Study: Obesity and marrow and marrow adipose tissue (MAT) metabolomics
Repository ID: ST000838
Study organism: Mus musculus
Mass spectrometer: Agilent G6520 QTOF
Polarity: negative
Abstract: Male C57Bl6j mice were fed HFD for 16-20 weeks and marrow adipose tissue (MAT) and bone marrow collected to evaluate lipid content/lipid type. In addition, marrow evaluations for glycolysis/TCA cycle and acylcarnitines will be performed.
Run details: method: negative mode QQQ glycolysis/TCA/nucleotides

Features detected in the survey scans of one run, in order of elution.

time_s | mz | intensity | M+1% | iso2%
275 | 291.101 | 8.7e2 | - | -
275 | 164.837 | 8.3e2 | - | -
275 | 501.269 | 7.8e2 | - | -
276 | 313.912 | 1.1e3 | - | -
276 | 470.258 | 9.8e2 | - | -
277 | 403.000 | 9.5e2 | - | -
277 | 265.150 | 9.4e2 | - | -
278 | 293.181 | 7.5e2 | - | -
279 | 388.138 | 9.7e2 | - | -
280 | 299.205 | 8.0e2 | - | -
283 | 198.959 | 8.4e2 | - | -
283 | 503.278 | 8.4e2 | - | -
285 | 195.040 | 8.1e2 | - | -
287 | 330.978 | 1.3e3 | - | -
287 | 251.035 | 7.4e2 | - | -
288 | 325.186 | 1.1e3 | - | -
289 | 501.263 | 9.3e2 | - | -
290 | 317.096 | 7.7e2 | - | -
290 | 365.893 | 6.7e2 | - | -
291 | 195.035 | 8.4e2 | - | -
291 | 270.900 | 7.5e2 | - | -
291 | 346.099 | 7.1e2 | - | -
292 | 402.999 | 8.6e2 | - | -
292 | 461.271 | 7.9e2 | - | -
292 | 276.933 | 7.6e2 | - | -
292 | 253.218 | 7.5e2 | - | -
294 | 209.067 | 1.3e3 | - | -
294 | 212.929 | 9.9e2 | - | -
295 | 331.100 | 1.2e3 | - | -
295 | 380.982 | 1.1e3 | - | -
295 | 394.978 | 6.7e2 | - | -
296 | 330.973 | 1.3e3 | - | -
296 | 304.068 | 9.7e2 | - | -
296 | 389.023 | 8.7e2 | - | -
296 | 458.220 | 7.0e2 | - | -
297 | 257.928 | 1.1e3 | - | -
297 | 253.020 | 9.6e2 | - | -
298 | 290.073 | 6.8e2 | - | -
299 | 265.148 | 1.0e3 | - | -
299 | 365.032 | 8.5e2 | - | -
